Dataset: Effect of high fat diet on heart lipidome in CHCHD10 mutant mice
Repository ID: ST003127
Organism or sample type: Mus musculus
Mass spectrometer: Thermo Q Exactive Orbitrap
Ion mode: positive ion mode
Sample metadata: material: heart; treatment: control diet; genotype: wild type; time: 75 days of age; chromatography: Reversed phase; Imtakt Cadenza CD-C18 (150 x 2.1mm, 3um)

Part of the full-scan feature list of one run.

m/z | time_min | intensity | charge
832.239 | 21.67 | 1.3e7 | 1
815.699 | 21.69 | 2.4e8 | 1
837.680 | 21.69 | 3.7e7 | 1
608.598 | 21.93 | 2.1e7 | 1
590.587 | 21.93 | 1.8e7 | 1
630.579 | 21.93 | 1.1e7 | 1
690.603 | 21.93 | 4.6e6 | 1
772.273 | 21.95 | 1.2e7 | 1
634.613 | 21.99 | 1.6e7 | 1
616.603 | 21.99 | 1.1e7 | 1
656.595 | 21.99 | 8.2e6 | 1
680.702 | 22.01 | 7.9e6 | 1
829.715 | 22.01 | 6.8e6 | 1
593.598 | 22.03 | 6.8e7 | 1
694.718 | 22.03 | 1.9e7 | 1
666.603 | 22.11 | 1.6e7 | 1
671.558 | 22.11 | 5.5e6 | 1
645.542 | 22.13 | 6.8e6 | 1
640.587 | 22.15 | 1.7e7 | 1
670.610 | 22.17 | 1.7e7 | 1
648.628 | 22.19 | 5.3e7 | 1
630.618 | 22.19 | 3.7e7 | 1
644.594 | 22.23 | 1.8e7 | 1
622.613 | 22.25 | 9.9e7 | 1
604.602 | 22.25 | 8.4e7 | 1
824.654 | 22.31 | 8.8e6 | 1
846.292 | 22.33 | 1.0e7 | 1
744.592 | 22.37 | 3.2e7 | 1
727.565 | 22.37 | 2.3e7 | 1
597.487 | 22.42 | 7.1e6 | 1
647.502 | 22.44 | 7.3e7 | 1
814.670 | 22.46 | 4.6e8 | 1
797.643 | 22.46 | 6.3e6 | -
618.617 | 22.50 | 5.4e7 | 1
636.628 | 22.52 | 6.7e7 | 1
608.669 | 22.52 | 5.4e6 | 1
647.460 | 22.54 | 8.9e6 | 1
683.598 | 22.54 | 5.4e6 | 1
573.487 | 22.56 | 2.1e7 | 1
623.503 | 22.56 | 1.4e7 | 1
920.310 | 22.58 | 7.4e6 | 1
798.641 | 22.58 | 6.6e6 | 1
599.503 | 22.62 | 4.2e8 | 1
694.633 | 22.64 | 5.6e6 | 1
649.518 | 22.68 | 1.4e7 | 1
642.603 | 22.68 | 4.7e6 | 1
668.618 | 22.68 | 4.7e6 | 1
625.518 | 22.70 | 4.3e7 | 1
650.644 | 22.73 | 6.2e7 | 1
632.633 | 22.73 | 4.7e7 | 1
994.329 | 22.79 | 5.8e6 | 1
575.503 | 22.83 | 5.6e6 | -
601.518 | 22.85 | 1.5e8 | 1
627.534 | 22.89 | 2.0e7 | 1
710.628 | 22.95 | 5.7e6 | 1
839.665 | 23.05 | 2.1e7 | 1
853.681 | 23.05 | 8.1e6 | -
672.505 | 23.05 | 6.7e6 | -
812.654 | 23.07 | 1.7e9 | 1
795.628 | 23.07 | 8.2e8 | 1
882.732 | 23.07 | 5.0e7 | 1
855.682 | 23.07 | 2.5e7 | 1
713.549 | 23.07 | 1.9e7 | 1
645.487 | 23.07 | 1.8e7 | 1
535.378 | 23.07 | 1.6e7 | 1
868.716 | 23.07 | 1.4e7 | 1
577.425 | 23.07 | 1.1e7 | 1
896.747 | 23.07 | 1.1e7 | 1
399.252 | 23.07 | 8.5e6 | 1
523.378 | 23.07 | 8.2e6 | 1
455.315 | 23.07 | 8.1e6 | 1
763.601 | 23.07 | 6.8e6 | 1
699.535 | 23.07 | 5.4e6 | 1
373.237 | 23.07 | 4.5e6 | 1
603.440 | 23.09 | 1.5e7 | 1
854.703 | 23.09 | 1.5e7 | -
467.315 | 23.09 | 1.4e7 | 1
817.609 | 23.09 | 1.4e7 | 1
509.362 | 23.09 | 1.0e7 | 1
671.502 | 23.09 | 9.1e6 | -
659.502 | 23.09 | 8.4e6 | 1
591.440 | 23.09 | 8.1e6 | 1
441.299 | 23.09 | 7.5e6 | 1
777.617 | 23.09 | 6.9e6 | 1
739.565 | 23.09 | 5.2e6 | 1
331.190 | 23.09 | 4.4e6 | 1
828.684 | 23.14 | 5.7e6 | 1
1056.834 | 23.18 | 8.3e6 | 1
738.660 | 23.28 | 5.4e6 | 1
764.676 | 23.30 | 7.3e6 | 1
790.691 | 23.32 | 4.8e6 | 1
577.519 | 23.36 | 7.6e6 | -
837.521 | 23.36 | 4.9e6 | 1
816.707 | 23.36 | 4.5e6 | 1
798.675 | 23.46 | 8.9e6 | 1
994.784 | 23.48 | 6.7e6 | 1
968.769 | 23.50 | 7.6e6 | 1
880.716 | 23.56 | 3.1e8 | 1
863.690 | 23.56 | 1.1e8 | 1
766.691 | 23.56 | 1.4e7 | 1
950.794 | 23.56 | 5.5e6 | 1
907.727 | 23.56 | 5.1e6 | 1
792.706 | 23.58 | 2.4e7 | 1
885.671 | 23.58 | 8.2e6 | 1
818.722 | 23.62 | 2.7e7 | 1
970.784 | 23.62 | 1.5e7 | 1
844.738 | 23.64 | 3.4e7 | 1
944.769 | 23.64 | 1.5e7 | 1
870.753 | 23.70 | 3.6e7 | 1
896.769 | 23.70 | 3.5e7 | -
894.753 | 23.70 | 1.6e7 | 1
996.799 | 23.70 | 8.2e6 | 1
868.738 | 23.70 | 7.3e6 | 1
946.784 | 23.72 | 4.6e7 | 1
920.769 | 23.72 | 3.5e7 | 1
780.707 | 23.72 | 5.2e6 | 1
806.722 | 23.74 | 4.6e6 | -
897.772 | 23.82 | 2.2e7 | -
972.799 | 23.82 | 1.9e7 | 1
998.815 | 23.82 | 1.4e7 | 1
794.722 | 23.88 | 6.8e7 | 1
768.706 | 23.88 | 1.5e7 | 1
825.693 | 23.88 | 5.6e6 | 1
846.753 | 23.90 | 2.0e8 | 1
820.738 | 23.90 | 1.4e8 | 1
851.708 | 23.90 | 7.2e6 | 1
930.847 | 23.90 | 4.4e6 | 1
872.769 | 23.94 | 1.8e8 | 1
898.784 | 23.94 | 1.4e8 | 1
877.724 | 23.94 | 7.4e6 | 1
768.665 | 23.94 | 5.7e6 | 1
948.800 | 23.96 | 6.3e7 | 1
903.740 | 23.96 | 5.3e6 | 1
922.784 | 23.98 | 7.5e7 | 1
974.815 | 23.98 | 2.0e7 | 1
1000.830 | 24.05 | 8.8e6 | 1
808.738 | 24.05 | 8.6e6 | 1
782.722 | 24.05 | 6.5e6 | 1
860.769 | 24.07 | 7.2e6 | 1
950.815 | 24.09 | 5.1e7 | 1
924.799 | 24.11 | 8.1e7 | 1
834.753 | 24.15 | 1.2e7 | 1
976.830 | 24.17 | 1.5e7 | -
829.797 | 24.19 | 4.5e8 | 1
828.791 | 24.19 | 2.8e7 | -
913.890 | 24.19 | 1.3e7 | 1
570.546 | 24.19 | 1.2e7 | 1
899.875 | 24.19 | 9.6e6 | 1
892.830 | 24.19 | 5.7e6 | 1
577.518 | 24.19 | 5.4e6 | 1
848.768 | 24.21 | 4.4e8 | 1
900.799 | 24.21 | 3.0e8 | 1
822.753 | 24.21 | 2.2e8 | 1
958.878 | 24.21 | 1.1e7 | 1
944.862 | 24.21 | 9.3e6 | 1
549.487 | 24.21 | 6.7e6 | 1
984.894 | 24.21 | 5.9e6 | 1
1002.845 | 24.21 | 5.6e6 | 1
827.709 | 24.21 | 5.1e6 | 1
874.784 | 24.23 | 5.4e8 | 1
796.738 | 24.23 | 4.4e7 | 1
918.846 | 24.23 | 8.7e6 | 1
575.503 | 24.23 | 8.2e6 | 1
906.846 | 24.23 | 6.5e6 | 1
523.471 | 24.23 | 5.6e6 | 1
970.879 | 24.23 | 4.7e6 | 1
932.861 | 24.25 | 1.0e7 | 1
905.755 | 24.25 | 9.4e6 | 1
879.739 | 24.27 | 1.3e7 | 1
977.834 | 24.27 | 1.1e7 | -
853.724 | 24.27 | 9.3e6 | 1
926.815 | 24.33 | 5.4e7 | 1
888.800 | 24.37 | 1.0e7 | 1
952.830 | 24.39 | 4.7e7 | 1
978.846 | 24.39 | 1.5e7 | 1
862.785 | 24.39 | 1.4e7 | 1
836.769 | 24.39 | 1.2e7 | 1
810.753 | 24.39 | 9.1e6 | 1
914.816 | 24.39 | 4.7e6 | 1
907.770 | 24.49 | 1.1e7 | 1
986.909 | 24.49 | 8.9e6 | 1
902.815 | 24.51 | 4.0e8 | 1
918.847 | 24.51 | 5.1e6 | 1
876.800 | 24.53 | 7.0e8 | 1
946.878 | 24.53 | 1.1e7 | 1
603.534 | 24.53 | 9.9e6 | 1
850.785 | 24.55 | 5.4e8 | 1
928.830 | 24.55 | 5.6e7 | 1
577.518 | 24.55 | 2.0e7 | 1
960.893 | 24.55 | 1.7e7 | 1
881.755 | 24.55 | 1.7e7 | 1
934.878 | 24.55 | 1.5e7 | 1
920.862 | 24.55 | 1.1e7 | 1
551.503 | 24.55 | 9.3e6 | 1
908.806 | 24.55 | 7.8e6 | 1
972.893 | 24.55 | 6.8e6 | 1
932.863 | 24.55 | 4.5e6 | 1
824.769 | 24.57 | 1.4e8 | 1
855.740 | 24.57 | 1.2e7 | 1
892.829 | 24.57 | 4.4e6 | 1
